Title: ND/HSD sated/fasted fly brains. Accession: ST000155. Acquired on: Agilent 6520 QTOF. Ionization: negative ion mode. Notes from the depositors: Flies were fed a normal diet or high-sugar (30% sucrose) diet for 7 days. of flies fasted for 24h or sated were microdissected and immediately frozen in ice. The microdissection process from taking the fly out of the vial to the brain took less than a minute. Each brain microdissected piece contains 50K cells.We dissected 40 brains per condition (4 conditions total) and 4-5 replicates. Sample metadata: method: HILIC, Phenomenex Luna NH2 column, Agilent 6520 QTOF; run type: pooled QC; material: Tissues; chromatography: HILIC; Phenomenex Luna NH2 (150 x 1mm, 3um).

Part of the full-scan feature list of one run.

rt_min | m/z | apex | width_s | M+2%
19.73 | 459.051 | 3.9e3 | 8 | -
19.83 | 284.978 | 3.2e3 | 13 | -
19.85 | 165.019 | 2.2e5 | 16 | 1
19.86 | 121.030 | 2.0e5 | 16 | -
19.86 | 77.041 | 1.3e4 | 17 | -
19.95 | 194.946 | 8.3e3 | 29 | -
19.95 | 216.928 | 6.7e3 | 29 | -
19.95 | 198.918 | 2.9e3 | 33 | -
19.98 | 314.901 | 4.4e3 | 12 | -
19.98 | 96.970 | 2.6e3 | 34 | -
20.05 | 176.938 | 8.2e3 | 29 | -
20.05 | 330.883 | 2.7e3 | 16 | -
20.08 | 334.878 | 4.0e3 | 28 | -
20.15 | 232.906 | 3.6e3 | 26 | -
20.16 | 174.947 | 3.2e4 | 44 | -
20.16 | 236.904 | 6.6e3 | 27 | -
20.18 | 254.914 | 4.9e3 | 29 | -
20.21 | 374.846 | 4.4e3 | 14 | -
20.21 | 434.815 | 3.9e3 | 16 | -
20.21 | 296.871 | 3.7e3 | 17 | -
20.21 | 232.912 | 3.2e3 | 9 | -
20.23 | 234.913 | 1.1e4 | 15 | -
20.23 | 312.890 | 8.7e3 | 12 | 88
20.23 | 330.896 | 3.9e3 | 11 | -
20.23 | 294.881 | 3.2e3 | 15 | -
20.23 | 390.867 | 3.0e3 | 15 | -
20.25 | 252.923 | 6.6e3 | 18 | -
20.25 | 372.856 | 3.0e3 | 15 | -
20.26 | 291.083 | 4.0e3 | 34 | -
20.35 | 112.937 | 2.5e3 | 10 | -
20.36 | 165.019 | 1.5e5 | 17 | 1
20.36 | 121.030 | 1.5e5 | 18 | 1
20.36 | 77.041 | 9.4e3 | 17 | -
20.36 | 176.941 | 3.0e3 | 10 | -
20.41 | 386.032 | 4.3e3 | 7 | -
20.48 | 195.906 | 2.9e3 | 9 | -
20.50 | 194.907 | 1.6e4 | 12 | -
20.50 | 272.882 | 1.2e4 | 12 | 25
20.50 | 350.858 | 3.7e3 | 16 | -
20.50 | 116.929 | 2.9e3 | 10 | -
20.50 | 196.907 | 2.6e3 | 9 | -
20.51 | 176.896 | 2.9e3 | 10 | -
20.55 | 611.144 | 2.5e4 | 9 | 15
20.55 | 633.126 | 2.7e3 | 10 | -
20.56 | 305.067 | 2.6e3 | 7 | -
20.63 | 643.116 | 2.5e3 | 11 | -
20.76 | 362.051 | 2.1e4 | 10 | 3
21.19 | 347.040 | 2.3e4 | 10 | 3
21.26 | 286.912 | 2.9e3 | 51 | 47
21.41 | 194.906 | 3.3e3 | 38 | -
21.44 | 297.000 | 4.4e3 | 10 | -
21.46 | 275.018 | 5.1e4 | 10 | 3
21.46 | 316.974 | 4.4e3 | 10 | -
21.48 | 312.973 | 4.1e3 | 12 | 17
21.48 | 248.042 | 2.8e3 | 11 | -
21.64 | 336.900 | 5.1e3 | 22 | -
21.69 | 742.068 | 8.2e3 | 10 | 10
21.71 | 173.005 | 8.9e3 | 4 | -
21.71 | 620.019 | 2.7e3 | 10 | -
21.73 | 191.020 | 5.9e4 | 16 | 3
21.73 | 294.994 | 3.0e3 | 14 | -
21.81 | 197.040 | 8.7e4 | 12 | -
21.81 | 378.991 | 8.2e3 | 12 | 11
21.81 | 372.969 | 3.7e3 | 17 | 20
21.83 | 116.026 | 1.2e4 | 14 | -
21.83 | 301.014 | 4.6e3 | 14 | -
21.83 | 184.986 | 4.6e3 | 18 | -
21.84 | 111.009 | 3.4e3 | 17 | -
21.89 | 205.035 | 2.8e3 | 19 | -
22.08 | 310.904 | 3.7e3 | 14 | -
22.28 | 323.934 | 3.1e3 | 10 | -
22.28 | 167.979 | 2.9e3 | 11 | -
22.28 | 245.956 | 2.7e3 | 9 | -
22.29 | 156.945 | 3.0e3 | 52 | -
22.44 | 175.043 | 7.3e3 | 149 | -
22.46 | 310.902 | 4.6e3 | 82 | -
22.46 | 258.921 | 2.9e3 | 118 | -
22.69 | 258.924 | 2.8e3 | 6 | -
22.74 | 806.988 | 2.9e3 | 752 | -
22.83 | 504.000 | 4.2e3 | 12 | -
22.83 | 440.040 | 2.4e3 | 11 | -
22.84 | 426.023 | 2.9e4 | 12 | 3
22.84 | 441.042 | 9.8e3 | 13 | -
22.84 | 435.124 | 5.5e3 | 8 | -
22.86 | 435.127 | 5.0e3 | 13 | -
22.88 | 194.907 | 2.6e3 | 53 | -
23.04 | 233.925 | 2.7e3 | 71 | -
23.06 | 210.920 | 2.8e3 | 74 | -
23.24 | 338.989 | 1.5e4 | 13 | -
23.26 | 398.954 | 3.0e3 | 12 | -
23.29 | 345.010 | 2.6e3 | 13 | -
23.31 | 210.922 | 2.8e3 | 23 | -
23.38 | 258.922 | 4.1e3 | 114 | -
23.38 | 320.063 | 3.3e3 | 12 | -
23.46 | 194.907 | 2.5e3 | 40 | -
23.59 | 154.948 | 2.9e4 | 224 | -
23.59 | 286.913 | 3.7e3 | 127 | -
23.59 | 210.920 | 3.0e3 | 40 | -
23.64 | 208.935 | 3.3e3 | 155 | -
23.68 | 156.946 | 3.0e3 | 154 | -
23.68 | 270.882 | 2.6e3 | 120 | -
23.69 | 292.892 | 1.2e4 | 157 | -
23.73 | 233.925 | 2.9e3 | 133 | -
23.86 | 174.952 | 8.4e3 | 163 | -
23.98 | 442.017 | 1.6e4 | 19 | 4
24.01 | 403.556 | 3.0e3 | 15 | -
24.03 | 370.869 | 4.2e3 | 144 | -
24.06 | 173.958 | 5.5e3 | 174 | -
24.48 | 286.912 | 2.7e3 | 61 | -
24.59 | 194.906 | 2.5e3 | 55 | -
24.61 | 337.898 | 3.2e3 | 101 | -
24.64 | 191.023 | 3.6e3 | 9 | -
24.64 | 252.927 | 2.5e3 | 9 | -
24.71 | 234.919 | 6.1e3 | 13 | -
24.79 | 207.070 | 4.4e3 | 278 | -
24.81 | 258.920 | 3.2e3 | 7 | -
24.88 | 581.946 | 3.6e3 | 57 | -
24.89 | 155.948 | 3.5e3 | 188 | -
24.89 | 559.939 | 3.4e3 | 46 | -
24.91 | 258.923 | 3.7e3 | 30 | -
24.93 | 521.984 | 3.0e4 | 70 | -
24.93 | 414.873 | 2.6e3 | 57 | -
24.94 | 294.887 | 3.9e3 | 155 | -
24.94 | 390.868 | 3.0e3 | 93 | -
24.99 | 337.899 | 3.3e3 | 17 | -
25.01 | 522.986 | 4.8e3 | 53 | -
25.03 | 966.000 | 1.3e4 | 154 | -
25.04 | 330.902 | 3.0e3 | 151 | -
25.06 | 173.958 | 5.8e3 | 33 | -
25.06 | 534.809 | 3.6e3 | 141 | -
25.06 | 543.964 | 2.9e3 | 45 | -
25.09 | 291.084 | 2.8e3 | 39 | -
25.31 | 294.887 | 3.2e3 | 11 | -
25.48 | 275.018 | 3.3e3 | 95 | -
25.49 | 430.836 | 2.6e3 | 247 | -
25.53 | 293.892 | 3.7e3 | 262 | -
25.56 | 395.869 | 2.8e3 | 154 | -
25.58 | 165.020 | 2.5e4 | 94 | 3
25.58 | 336.899 | 1.5e4 | 255 | 19
25.58 | 396.866 | 1.0e4 | 223 | 26
25.58 | 474.843 | 8.8e3 | 230 | 36
25.58 | 370.869 | 5.7e3 | 185 | -
25.58 | 352.859 | 5.0e3 | 175 | -
25.58 | 191.020 | 4.6e3 | 28 | -
25.58 | 156.946 | 4.2e3 | 21 | -
25.58 | 233.925 | 3.4e3 | 54 | -
25.58 | 456.832 | 2.9e3 | 203 | -
25.58 | 270.881 | 2.9e3 | 27 | -
25.59 | 172.959 | 7.4e4 | 100 | -
25.59 | 154.948 | 4.5e4 | 74 | -
25.59 | 232.925 | 2.3e4 | 113 | -
25.59 | 292.892 | 1.7e4 | 193 | -
25.59 | 136.938 | 1.1e4 | 98 | -
25.59 | 312.895 | 6.0e3 | 93 | 23
25.59 | 119.036 | 4.8e3 | 14 | -
25.59 | 233.923 | 3.3e3 | 12 | -
25.59 | 412.825 | 3.3e3 | 261 | -
25.59 | 210.923 | 3.3e3 | 23 | -
25.59 | 274.882 | 3.1e3 | 98 | -
25.61 | 174.953 | 1.1e4 | 82 | -
25.61 | 173.958 | 8.1e3 | 52 | -
25.61 | 234.918 | 7.9e3 | 193 | -
25.61 | 294.888 | 5.1e3 | 41 | -
25.61 | 155.947 | 5.0e3 | 21 | -
25.61 | 534.809 | 4.7e3 | 94 | -
25.61 | 258.922 | 4.6e3 | 102 | -
25.61 | 210.921 | 3.6e3 | 38 | -
25.61 | 372.862 | 3.4e3 | 162 | -
25.61 | 252.925 | 3.4e3 | 86 | -
25.61 | 473.846 | 2.5e3 | 94 | -
25.63 | 335.902 | 3.5e3 | 237 | -
25.63 | 194.906 | 2.9e3 | 31 | 47
25.63 | 414.874 | 2.9e3 | 113 | -
25.64 | 482.961 | 3.6e3 | 17 | -
26.06 | 210.921 | 2.6e3 | 25 | -
26.38 | 426.023 | 5.1e3 | 23 | -
26.41 | 505.988 | 2.1e4 | 18 | -
26.41 | 543.946 | 3.5e3 | 19 | -
26.68 | 155.948 | 3.7e3 | 125 | -
26.68 | 210.923 | 3.2e3 | 40 | -
26.69 | 234.919 | 4.9e3 | 36 | -
26.78 | 233.925 | 2.9e3 | 35 | -
27.08 | 174.956 | 5.5e3 | 40 | -
27.08 | 521.985 | 3.2e3 | 35 | -
27.13 | 310.903 | 7.4e3 | 335 | -
27.13 | 210.926 | 3.0e3 | 23 | -
27.14 | 465.288 | 4.0e3 | 16 | -
27.14 | 234.923 | 3.7e3 | 125 | -
27.18 | 225.012 | 7.9e3 | 11 | -
27.21 | 274.882 | 2.6e3 | 126 | -
27.24 | 233.925 | 3.6e3 | 82 | -
27.36 | 529.284 | 3.7e3 | 23 | -
27.48 | 385.051 | 8.1e3 | 24 | -
27.53 | 697.481 | 2.9e3 | 10 | -
27.53 | 325.186 | 2.5e3 | 8 | -
27.56 | 255.235 | 8.3e3 | 12 | -
27.56 | 405.143 | 2.8e3 | 32 | -
27.59 | 469.249 | 3.4e3 | 21 | -
27.63 | 283.265 | 4.3e3 | 14 | -
27.66 | 364.889 | 2.7e3 | 42 | -
